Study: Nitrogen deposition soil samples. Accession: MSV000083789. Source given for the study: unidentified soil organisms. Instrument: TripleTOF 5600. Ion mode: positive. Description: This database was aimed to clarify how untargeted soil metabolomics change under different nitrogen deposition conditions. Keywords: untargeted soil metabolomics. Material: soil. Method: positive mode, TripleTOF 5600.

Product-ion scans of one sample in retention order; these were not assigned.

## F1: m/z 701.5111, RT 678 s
strong (>30%): 384.326 401.352 665.594
medium (5-30%): 683.605
weak (<5%): 355.300

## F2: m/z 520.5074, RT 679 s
strong (>30%): 252.268 264.268 520.503
medium (5-30%): 74.097 149.072 236.243 256.264 282.289
weak (<5%): 102.127

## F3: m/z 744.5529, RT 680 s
strong (>30%): 386.341 667.611 685.615
medium (5-30%): 367.298 384.310 384.328 401.357 403.370 603.513 603.536 603.567 667.562 681.622 685.653
weak (<5%): 663.569

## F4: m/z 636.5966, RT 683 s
strong (>30%): 601.514
medium (5-30%): 337.276 339.287 605.572 618.592 636.591
weak (<5%): 245.233 619.492 619.524

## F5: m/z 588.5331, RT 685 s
strong (>30%): 588.527
medium (5-30%): 95.088 228.166 249.222 266.255 304.299

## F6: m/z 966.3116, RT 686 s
strong (>30%): 341.021 355.068 371.102 429.085 445.116 503.109 792.579
medium (5-30%): 73.052 221.091 281.050 341.000 341.035 355.091 646.651 647.615 666.634 792.603 792.621 889.234 889.247
weak (<5%): 429.110 966.315

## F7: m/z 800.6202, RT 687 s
strong (>30%): 339.289 384.326 401.353 665.592 683.610 701.617
medium (5-30%): 184.071 523.460 603.523 603.550 665.543 701.679 800.623
weak (<5%): 100.111 783.608

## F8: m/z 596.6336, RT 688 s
strong (>30%): 578.546
medium (5-30%): 81.069 109.103 151.149 282.276 561.608 579.566 579.586
weak (<5%): 281.290

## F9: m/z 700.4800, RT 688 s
strong (>30%): 384.322 615.492 665.595 683.600
medium (5-30%): 355.302 401.347 427.321 537.496 664.563 664.619 665.563 682.590 682.626 690.537
weak (<5%): 107.972 150.080

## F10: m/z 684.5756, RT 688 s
strong (>30%): 648.636 666.602 667.611
medium (5-30%): 105.070 207.030 266.998 281.043 341.018 342.018 355.068 355.305 382.393 383.391 384.323 385.327 386.337 401.349 402.359 403.369 429.084 430.085 616.496 667.519 667.585 684.575
weak (<5%): 221.086 355.290 356.058

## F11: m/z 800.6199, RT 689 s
strong (>30%): 339.290 603.531 665.588 701.617 800.618
medium (5-30%): 184.072 384.311 384.334 401.353 523.483 604.536 621.544 665.655 683.611 701.590
weak (<5%): 702.618

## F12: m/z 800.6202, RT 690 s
strong (>30%): 339.288 603.536 665.588 701.616
medium (5-30%): 184.073 384.321 384.344 401.355 590.565 621.541 665.631 683.595 683.622 701.675
weak (<5%): 105.069 765.618

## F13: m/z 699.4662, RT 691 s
strong (>30%): 399.343 641.506 663.592 681.615
medium (5-30%): 80.053 105.070 355.303 382.316 384.331 401.352 417.383 426.332 569.513 620.502 641.541 681.642 682.601 699.461
weak (<5%): 148.121

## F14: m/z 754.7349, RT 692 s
strong (>30%): 645.629 681.647
medium (5-30%): 151.062 304.305 311.218 381.389 409.404 663.628 663.650 663.675 673.668 677.576 681.601 719.575 736.558 736.627 754.740
weak (<5%): 574.538 647.639

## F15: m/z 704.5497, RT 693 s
strong (>30%): 668.607 669.618
medium (5-30%): 150.078 384.322 385.331 386.331 387.344 388.347 401.350 402.362 403.358 404.372 405.372 575.496 641.581 666.598 686.606 687.626
weak (<5%): 105.070 386.304

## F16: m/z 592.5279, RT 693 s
strong (>30%): 592.530
medium (5-30%): 574.561
weak (<5%): 74.098 89.065 147.113 324.325 388.368 389.376 575.286

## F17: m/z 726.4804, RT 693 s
strong (>30%): 645.627 663.637 681.646
medium (5-30%): 364.359 381.384 641.521 649.652

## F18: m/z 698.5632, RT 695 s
strong (>30%): 416.388 619.518 680.615
medium (5-30%): 332.296 374.343 381.291 509.491 618.549 662.611
weak (<5%): 80.050 339.240 644.620 663.588 681.588

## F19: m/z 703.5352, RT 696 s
strong (>30%): 385.328 386.337 667.602 668.615 686.625
medium (5-30%): 384.324 387.345 401.353 402.356 403.362 404.369 640.583 685.615
weak (<5%): 105.070 356.303

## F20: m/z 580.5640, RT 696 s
strong (>30%): 562.552 580.559
medium (5-30%): 256.262 306.314 324.329 544.544

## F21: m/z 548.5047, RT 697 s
strong (>30%): 107.049 149.059 167.069 278.282 419.334 419.354 475.404 548.497
medium (5-30%): 102.129 116.105 121.064 133.086 163.111 195.038 219.175 236.159 266.280 405.258 475.434 531.361 531.475
weak (<5%): 71.086 74.095

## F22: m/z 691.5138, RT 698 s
strong (>30%): 151.062 691.510

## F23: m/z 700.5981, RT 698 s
strong (>30%): 384.327 665.594 683.608
medium (5-30%): 355.303 401.356 664.581 682.618
weak (<5%): 664.607

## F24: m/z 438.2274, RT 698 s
strong (>30%): 91.055 107.050 121.065 133.063 147.078 163.077 181.088 353.132
medium (5-30%): 105.068 107.971 131.048 135.074 253.118 271.125 353.150 403.184
weak (<5%): 145.064

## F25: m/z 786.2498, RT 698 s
strong (>30%): 786.253
medium (5-30%): 386.343 565.526 618.538 618.566 669.631 687.619 718.596
weak (<5%): 46.069 102.127 687.656

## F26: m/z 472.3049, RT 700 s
strong (>30%): 100.114
medium (5-30%): 74.097 80.050 83.086

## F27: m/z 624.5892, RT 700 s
strong (>30%): 589.509 606.568 624.596
medium (5-30%): 325.270 339.298 352.344 606.591

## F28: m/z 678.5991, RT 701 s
strong (>30%): 549.481 660.576 678.591
medium (5-30%): 71.090 89.066 133.086 151.062 294.254 549.507 618.539 619.508 619.529 661.478
weak (<5%): 89.058

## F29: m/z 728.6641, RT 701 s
strong (>30%): 384.322 386.345 401.351 647.637 665.596 669.631 683.620 683.653
medium (5-30%): 195.038 241.216 325.311 355.299 382.389 384.344 401.366 403.366 429.383 455.352 469.356 607.487 646.658 665.622 665.639 683.589 693.611 693.625 710.615 711.633

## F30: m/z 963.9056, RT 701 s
strong (>30%): 645.629 963.902
medium (5-30%): 663.618 663.635 945.884 945.930
weak (<5%): 381.375 381.394

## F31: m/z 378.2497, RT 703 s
strong (>30%): 58.067 73.030 100.112 129.017 260.188 279.100 306.231
medium (5-30%): 83.092 118.090

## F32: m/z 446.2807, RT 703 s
strong (>30%): 74.100 86.099 145.074
medium (5-30%): 46.067 60.085 133.067 137.132

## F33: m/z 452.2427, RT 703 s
strong (>30%): 80.052
medium (5-30%): 105.075 133.064 134.072 239.141 317.193

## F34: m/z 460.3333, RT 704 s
strong (>30%): 381.293 460.329
medium (5-30%): 60.083 94.067 136.111 213.098 255.149 297.203 339.246 381.274

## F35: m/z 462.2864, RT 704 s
strong (>30%): 341.029 427.298 462.281
medium (5-30%): 73.049 80.054 147.081 395.182 445.423

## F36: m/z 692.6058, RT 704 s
strong (>30%): 151.064 513.522
medium (5-30%): 93.056 93.071 164.096 303.286 303.298 513.548 647.639 674.647

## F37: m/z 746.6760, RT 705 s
strong (>30%): 384.327 401.353 665.596 701.617
medium (5-30%): 355.300 683.610
weak (<5%): 669.623 746.677

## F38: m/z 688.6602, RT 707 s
strong (>30%): 387.348 388.339 643.599 663.562 663.591 670.597
medium (5-30%): 105.070 359.309 360.308 385.330 386.351 388.357 401.352 403.367 404.359 405.356 405.403 603.519 603.558 642.622 642.634 652.594 670.643 671.620
weak (<5%): 381.382

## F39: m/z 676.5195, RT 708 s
strong (>30%): 358.315 386.351 641.575
medium (5-30%): 105.071 159.113 284.304 375.333 578.534 641.620 658.499 676.512

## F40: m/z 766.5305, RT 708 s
strong (>30%): 766.533
medium (5-30%): 136.065 467.358 576.508 631.468 631.537 667.632
weak (<5%): 102.129

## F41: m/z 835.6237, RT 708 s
strong (>30%): 195.035 835.613
medium (5-30%): 116.969

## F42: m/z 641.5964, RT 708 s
strong (>30%): 105.069 358.310 386.341 641.591
medium (5-30%): 122.094 341.282 375.334 375.364 403.374
weak (<5%): 403.354

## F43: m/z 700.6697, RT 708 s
strong (>30%): 384.323 401.351 641.599 665.596
medium (5-30%): 358.307 375.334 386.341 403.364 663.578 663.606 664.597 683.586 683.612 700.676
weak (<5%): 663.554

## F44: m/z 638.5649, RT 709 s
strong (>30%): 603.524 620.612
medium (5-30%): 100.114 339.291 353.258 355.367 356.371 381.383 382.382 585.445 593.583 602.556 620.635 620.658 621.472
weak (<5%): 335.240 339.278

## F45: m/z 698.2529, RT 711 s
strong (>30%): 221.084 295.105 369.119 509.495 618.541 662.604 680.593 680.622 698.245
medium (5-30%): 147.067 207.034 281.050 341.022 374.351 398.384 416.385 425.332 443.142 468.476 619.504 639.632 644.628 663.578 663.600 667.620 681.286
weak (<5%): 279.223 384.391

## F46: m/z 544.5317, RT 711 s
strong (>30%): 299.258 509.487
medium (5-30%): 71.087 87.046 133.092 509.509
weak (<5%): 85.101

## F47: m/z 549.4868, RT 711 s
strong (>30%): 549.488
weak (<5%): 74.097 79.062 102.129 311.318

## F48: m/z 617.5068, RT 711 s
strong (>30%): 549.487 600.438
medium (5-30%): 85.098 282.269 308.290
weak (<5%): 89.060 135.117

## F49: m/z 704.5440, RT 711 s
strong (>30%): 704.545
medium (5-30%): 164.094 668.606 669.616
weak (<5%): 384.322 385.331 386.336 387.344 402.355 403.362 404.370 575.501 641.595 687.635

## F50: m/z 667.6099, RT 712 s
strong (>30%): 384.322 386.342 649.647 667.608
medium (5-30%): 100.115 105.070 355.314 367.378 368.373 382.399 383.401 384.345 384.406 401.354 403.366 622.617 622.640 649.602

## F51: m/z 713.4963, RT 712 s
strong (>30%): 414.372 668.607 695.648
medium (5-30%): 105.067 384.328 385.322 386.348 387.346 401.345 403.358 404.371 429.379 431.393 466.455 466.475 484.477 677.644 695.687
weak (<5%): 187.148 402.347
